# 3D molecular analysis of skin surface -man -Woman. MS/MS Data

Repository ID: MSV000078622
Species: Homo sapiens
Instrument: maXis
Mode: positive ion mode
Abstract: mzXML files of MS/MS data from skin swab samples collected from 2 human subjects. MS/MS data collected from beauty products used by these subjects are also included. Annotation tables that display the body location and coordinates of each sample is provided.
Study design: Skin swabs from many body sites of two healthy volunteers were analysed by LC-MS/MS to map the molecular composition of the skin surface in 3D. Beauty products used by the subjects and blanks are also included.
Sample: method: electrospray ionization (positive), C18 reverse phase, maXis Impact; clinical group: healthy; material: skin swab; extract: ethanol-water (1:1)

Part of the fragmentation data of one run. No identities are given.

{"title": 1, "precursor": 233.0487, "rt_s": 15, "MZ": [214.9718,217.1041,215.0029,144.1031,185.1052,192.0333,201.0412,178.9259,211.0440,140.9481,224.0872,166.0330,198.9951,227.0431,171.0787,218.9661,191.0968,204.0688,217.1735,98.9451,101.1345,164.0924,120.0326,215.1138,213.0464,184.2272,210.9689,96.9462], "i": [100,89,62,46,46,45,44,43,41,40,40,39,38,38,37,37,35,34,34,31,31,31,28,28,23,19,18,14]}

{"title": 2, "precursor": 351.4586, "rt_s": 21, "MZ": [218.1732,160.1363,299.7690,236.0143,332.0478,165.9870,272.0635,178.9989,219.1710,239.0380,161.1415,177.0105,212.0857,260.0491,120.0756,217.0200,132.1267,323.0594,169.0568,204.1207,251.0202,116.8876,207.9192,315.0414,259.0809,124.0235,160.8945,164.9709,193.0543,261.0705,282.0053,127.1025,251.0029,258.9689,261.0255,266.0418], "i": [100,66,45,36,35,34,34,32,32,32,31,31,30,30,29,29,28,28,27,27,27,26,26,26,26,24,24,24,24,24,24,24,24,24,24,24]}

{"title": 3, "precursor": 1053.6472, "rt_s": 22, "MZ": [922.0124,817.0466,856.9431,550.9135,512.9801,251.0381,900.6606,293.0546,886.9962,765.4535,829.9799,133.0982,229.0569,827.3450,884.5444,903.4814,910.0904,964.2805,312.2222,694.8408,811.9868,885.0475,897.8681,860.8677,1015.2451,534.9047,914.0505,923.0143,568.4479,686.8129,691.3310,944.4565,381.0737,888.3478,896.9084,902.0466], "i": [100,49,47,44,43,42,40,39,39,38,38,37,37,35,35,35,35,35,34,33,33,33,33,32,32,30,30,30,28,28,27,27,26,25,25,25]}

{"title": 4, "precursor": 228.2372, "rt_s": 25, "MZ": [120.0757,154.9833,100.9581,167.0835,129.1001,172.9912,142.9689,139.9645,168.9793,127.1115,113.9617,161.9614,150.0565,187.9327,190.0033,157.9851,141.9525,166.0845,130.9993,134.1057,185.0524,205.0030,211.1104,131.0631,186.9574,146.9384,209.9180,155.0378], "i": [100,100,79,75,72,71,69,68,68,60,57,57,56,56,54,50,49,49,47,47,47,47,47,46,44,35,21,16]}

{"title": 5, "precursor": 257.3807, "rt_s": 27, "MZ": [218.9708,143.0808,255.2138,158.9043,113.0348,216.2030,175.0017,142.9785,239.1447,147.1097], "i": [100,91,82,76,74,65,61,59,57,56]}

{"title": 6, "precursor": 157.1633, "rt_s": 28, "MZ": [132.0833,100.0764,113.9633,155.1519,116.9716,141.0933], "i": [100,75,67,67,48,19]}

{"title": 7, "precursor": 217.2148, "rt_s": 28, "MZ": [174.9922,128.0420,215.0927,127.0757,113.9612,136.9129,130.1195], "i": [100,84,81,78,77,66,64]}

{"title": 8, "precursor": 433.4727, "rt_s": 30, "MZ": [228.1194,395.3637,185.0876,250.9500,394.2527,339.9588,339.9992,342.9849,210.0535,339.0605,226.9149,373.1489,431.2279,239.1149,244.9406,216.9819,412.2644,258.9433,251.0760,342.0790], "i": [100,38,31,30,26,26,23,23,21,21,21,20,19,18,18,18,16,16,10,4]}

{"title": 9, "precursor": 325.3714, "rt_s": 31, "MZ": [285.2753,275.0153,305.1848,109.0989,267.2641,260.9900,284.0405,125.0960,230.8583,145.9655,283.0286,323.1863,264.9556,95.0824,207.0449,218.8352,229.0238,165.1626,109.8651,283.9633,296.3441,216.0040,286.6959,305.3795,284.1344], "i": [100,38,38,32,29,28,27,24,24,23,23,23,22,21,21,21,21,20,18,17,17,14,12,8,7]}

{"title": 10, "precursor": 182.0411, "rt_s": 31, "MZ": [141.9587,164.9989,113.9611,137.0153,136.0644,108.0540,97.9716,140.0410,165.0373,163.0571,167.0680], "i": [100,40,38,37,37,36,29,29,27,26,25]}

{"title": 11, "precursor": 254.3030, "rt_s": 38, "MZ": [239.1488,186.0037,210.9485,236.1397,130.0514,213.9415,225.0484,131.0016,194.9945,149.9128,221.1906,153.1233,221.0397,238.8135,219.0179,187.9436], "i": [100,81,78,77,74,72,62,59,59,54,48,46,42,42,41,16]}

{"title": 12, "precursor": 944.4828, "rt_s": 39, "MZ": [152.0742,732.8552,408.9464,795.8187,820.3553,552.9008,515.8238,800.7491,362.9797,505.7326,546.7699,795.8917,620.9186,731.8105,848.7506,449.8454,709.8651,890.5504,105.0391], "i": [100,78,69,67,67,62,59,57,53,53,50,50,40,40,40,34,29,28,10]}

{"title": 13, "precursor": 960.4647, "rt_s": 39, "MZ": [659.2853,169.0388,188.0283,759.8209,545.6678,487.7239,771.4059,529.9283,706.6508,822.2770,682.0245,739.0359,865.7679,491.2634,910.7999,957.9832,745.5250,777.7966,797.8576,211.0903,669.8777,655.6832,947.0153,505.8221,188.8504], "i": [100,86,86,86,80,77,70,66,61,57,54,54,54,52,50,50,48,48,46,45,41,38,23,21,16]}

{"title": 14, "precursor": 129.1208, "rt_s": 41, "MZ": [113.9612,111.9733,114.0547,104.0808], "i": [100,72,72,26]}

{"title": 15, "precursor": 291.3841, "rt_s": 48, "MZ": [160.1312,142.1232,273.2216,104.9493,226.0226,289.2048,252.9587,112.9883,176.9338,219.1327,91.8794,276.9260,114.0908,222.9489,124.8403,242.9765,289.1168,221.9162,221.0337,188.0718,230.0398,275.1277,229.7532,253.1866], "i": [100,51,48,33,33,32,30,29,29,28,26,26,26,26,25,23,23,22,22,19,19,17,16,9]}

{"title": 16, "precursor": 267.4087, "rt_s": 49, "MZ": [221.0328,201.0283,195.9628,216.0159,166.0769,209.0743,250.9533,251.2371,170.0415,129.9562,229.1626,143.1047,156.9989,177.0028,207.1492,226.9540,242.8991,207.0623,238.0210,251.1267,201.8586,155.1395,207.0194], "i": [100,91,89,81,75,75,74,74,72,70,70,68,63,63,56,56,49,46,46,46,44,33,26]}

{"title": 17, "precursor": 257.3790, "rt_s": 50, "MZ": [239.1459,237.2266,123.1211,139.1525,195.9123,197.1176,240.0021,175.0308,255.2394,105.0310,242.1833,240.0545,194.0012,172.9757,220.0470,254.9471,223.0471,127.9070,219.0151,209.0542,241.0729,195.1118,169.0130,240.9957], "i": [100,59,56,55,54,52,50,49,43,42,42,41,40,39,39,39,38,38,38,37,37,33,32,26]}

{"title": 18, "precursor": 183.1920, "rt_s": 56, "MZ": [141.9572,123.9837,138.1824,161.9722,125.0605,142.9523,145.9344,140.9514,165.0882,139.9611,149.0322,156.0379,139.1079,141.0909,143.9604,111.0781,95.0495,97.9776,181.1672,103.9327,144.1849,181.0768,99.8576], "i": [100,19,18,18,17,16,16,14,14,14,14,14,13,13,13,13,13,13,12,11,11,11,6]}

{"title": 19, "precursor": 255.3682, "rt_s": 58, "MZ": [182.9471,219.0178,168.0132,213.9211,195.9125,147.9725,212.9763,253.2467,128.9848,234.9426,193.9904,139.1477,221.0307,237.2147,214.0142,239.1518,253.1676,136.8989,179.0495,217.0845,253.7853,231.9268,253.1201], "i": [100,93,86,81,80,76,73,73,61,59,58,56,56,56,53,53,51,47,47,44,42,29,19]}

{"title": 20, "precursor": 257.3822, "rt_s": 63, "MZ": [255.2649,153.1287,193.9984,128.9827,239.1590,226.9211,228.2148,223.0471,124.9093,187.9765,197.0534,200.9212,130.9994,158.9697,219.2019,135.1146,113.9740,233.8522,166.9756,219.0181,133.0938,204.9319,130.8765,173.1275,158.9922,139.0587], "i": [100,93,88,76,76,75,75,71,68,68,68,68,66,66,63,61,58,56,49,47,46,36,34,31,27,10]}

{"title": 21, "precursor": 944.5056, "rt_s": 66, "MZ": [809.3416,558.6610,836.7816,795.3526,826.7448,756.4796,857.8876,884.4622,858.9603,913.0709,754.8988,693.0801,854.5921,472.1188,775.7611,802.5517,830.2270,883.0840,199.0695,854.7142,655.8103,775.8941,803.6005,548.8701,727.9613,753.7839,911.7306,661.8574,918.8641,827.0079,942.8985,530.9318,858.0217,899.9807,153.1803,484.5605], "i": [100,93,88,75,74,71,66,63,57,57,56,54,54,53,53,53,53,53,51,51,50,49,49,47,46,46,46,40,40,37,37,34,34,32,31,13]}

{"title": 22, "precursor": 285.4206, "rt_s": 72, "MZ": [155.0801,112.9968,145.1231,113.0584,205.9815,213.1886,265.2476,171.1331,269.7908,247.2445,159.1328,194.0040,225.1113,266.0064,223.1036,165.0861,201.1780,245.0009,283.2634,266.2531,200.1689,262.1231,174.0792,212.0077,115.0749,237.9996,283.1663,267.0590,181.1620,246.1725,183.0954,177.1643,282.0123,174.1238,174.1002], "i": [100,98,98,90,90,90,90,88,87,85,79,79,79,79,77,75,75,73,71,67,65,65,62,62,58,58,58,56,50,46,40,38,37,29,27]}

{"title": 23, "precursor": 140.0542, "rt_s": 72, "MZ": [97.1071,134.9366,121.9692,119.9733,121.0370,128.9646,85.9367], "i": [100,76,69,65,58,56,51]}

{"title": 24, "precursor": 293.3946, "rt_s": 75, "MZ": [160.1331,273.2129,226.1185,268.9841,250.9565,120.0779,153.1361,74.9380,221.0280,183.0172,186.9793,187.1644,248.9651,160.0606,254.0202,143.9820,214.0726,291.2287,158.8944,248.8647,135.0521,226.2052], "i": [100,97,74,73,70,69,67,64,63,56,54,54,51,46,43,41,41,37,26,26,19,11]}

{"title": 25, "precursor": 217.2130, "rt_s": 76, "MZ": [201.0086,157.0513,188.9243,171.9879,177.9730,199.9549,210.1489,173.0123,178.9193,215.2563,128.9849], "i": [100,69,69,62,59,50,42,38,32,29,22]}

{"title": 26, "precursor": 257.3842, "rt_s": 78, "MZ": [135.1146,237.1071,160.9502,239.1597,255.2617,149.0201,231.0128,163.1412,198.9545,216.8122,188.8943,239.0998,215.9604,199.0640,170.1168], "i": [100,96,92,90,81,79,77,75,75,75,71,71,69,60,48]}

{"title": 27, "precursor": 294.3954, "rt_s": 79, "MZ": [160.1290,255.9265,141.1618,205.0515,237.9595,142.1185,132.0651,254.8707,161.1382,267.1401,183.0899,129.9834,145.0128,251.9693,217.0377,254.7119,233.0647], "i": [100,52,50,47,47,46,45,44,40,39,38,35,33,33,31,23,13]}

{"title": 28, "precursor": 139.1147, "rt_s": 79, "MZ": [98.9550,120.9976,95.0476,119.9733,129.1590,111.9059], "i": [100,42,37,36,23,16]}

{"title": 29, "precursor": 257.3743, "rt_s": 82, "MZ": [135.1168,239.1501,130.9970,150.1272,122.9158,237.2141,173.0933,151.0404,199.0554,219.2181,243.0788,166.9806,239.1180,134.0872,103.0757,192.9162,236.9415,170.9845,199.9463,175.1149,191.1817,237.0640], "i": [100,92,87,78,73,73,72,69,67,67,67,66,66,64,62,61,58,53,52,47,47,11]}

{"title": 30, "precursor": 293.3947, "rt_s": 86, "MZ": [160.1309,213.0635,280.8538,291.0846,275.2565,291.1529,291.2311,197.0058,115.0343,139.0362,142.1185,143.1213,189.0528,156.9963,272.9998,233.1072,161.1319,234.1565,247.1098,260.8134,267.1466,120.0800,140.1118,166.0717,117.1589,118.9055,236.9998,273.2159,158.1177,254.8675,127.1116,98.8837,228.9126,291.1131,218.0091], "i": [100,33,27,27,25,24,24,23,22,22,22,22,22,19,19,18,18,17,17,17,17,17,17,17,16,16,16,16,15,15,13,13,12,11,5]}

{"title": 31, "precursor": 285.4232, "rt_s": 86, "MZ": [283.1494,283.2599,225.1111,172.9939,195.9181,193.9953,164.9863,209.1548,225.1828,283.1728,91.0517], "i": [100,65,64,54,51,48,38,37,34,32,23]}

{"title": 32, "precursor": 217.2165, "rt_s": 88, "MZ": [194.9473,174.9932,186.9275,199.1312,196.9164,104.9861,101.0241], "i": [100,94,93,57,48,46,20]}

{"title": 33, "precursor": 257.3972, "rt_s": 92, "MZ": [196.0686,101.9945,141.0886,223.0501,146.1243,239.1951,117.9550,195.0947,158.8868,239.1489,136.9549,159.0349,143.1475], "i": [100,88,88,83,79,73,69,69,56,56,52,52,35]}

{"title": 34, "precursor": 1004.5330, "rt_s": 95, "MZ": [944.9896,943.9874,742.0627,553.9258,649.3195,666.7554,938.4133,806.7626,910.7158,945.5524,158.0177,918.3820,943.7667,934.7170,945.9930,953.3759,779.0901,945.1241,823.9839,657.7381,507.5555,563.8796,100.9742,879.3334,89.9916], "i": [100,65,48,45,43,42,42,38,36,36,35,35,34,32,29,27,25,25,24,20,19,18,13,11,5]}

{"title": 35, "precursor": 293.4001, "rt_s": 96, "MZ": [160.1319,139.0341,273.2177,291.0835,197.0590,161.0411,291.2223,92.0341,142.1210,235.0740,140.1046,112.9926,166.0795,177.0531,123.0439,252.9716,165.0541,161.1396,124.0480,274.2144,208.9823,260.0558,141.0177,140.0435,276.2281,230.0717], "i": [100,82,79,69,54,52,51,50,50,47,46,44,44,44,41,41,40,39,36,36,31,30,27,14,12,5]}

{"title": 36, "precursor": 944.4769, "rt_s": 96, "MZ": [250.0621,712.9009,681.2455,365.4291,406.8327,792.8578,479.8986,606.7556,753.8226,888.6100,268.8960,747.3899,779.7792,729.9065,683.3297,729.8581,887.7916,619.8037,799.9443,900.8589,883.1200,173.8010,863.8898], "i": [100,92,83,81,81,77,71,62,62,62,60,60,60,58,56,50,46,40,35,35,29,12,12]}

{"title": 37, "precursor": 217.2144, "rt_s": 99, "MZ": [131.0017,87.8956,116.9802,137.0551,215.0491,172.1080,155.0355,183.8068], "i": [100,89,72,70,67,65,63,56]}

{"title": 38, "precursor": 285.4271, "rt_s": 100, "MZ": [173.1536,223.0471,223.1005,131.0039,283.1494,163.1436,77.9281,210.9370,137.1319,228.1185,238.0056,255.0645,121.0983,225.1112,178.1747,193.9928,269.1374,164.9863,122.1010,153.1262,255.0328,177.1722,253.2184,125.0984,283.1093,283.2532,167.1402,227.9052,174.1552,114.1355,149.1172,197.0617,174.9807], "i": [100,94,78,77,77,67,66,63,61,61,59,57,54,54,52,52,51,49,46,46,44,43,43,41,39,39,30,25,24,22,20,20,19]}

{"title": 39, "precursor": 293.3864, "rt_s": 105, "MZ": [160.1299,290.8043,175.0887,273.2202,224.0467,139.0516,161.1345,187.0718,102.0869,123.0461,115.9559,179.0683,165.0528,166.0871,291.1200,237.0029,207.0595,211.0180,290.7432,160.8265], "i": [100,47,47,42,41,40,39,38,37,36,34,33,32,29,24,23,22,12,5,4]}

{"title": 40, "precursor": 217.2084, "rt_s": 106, "MZ": [171.0028,215.1276,129.1136,193.0101,182.0735,215.0897,154.9883,215.0459,132.0627,180.9824,199.1284,215.1510,215.2035,188.0691,196.9862,183.0952,201.1128,178.9377,215.2677], "i": [100,84,67,65,64,64,61,61,56,55,51,48,44,43,43,33,29,13,11]}
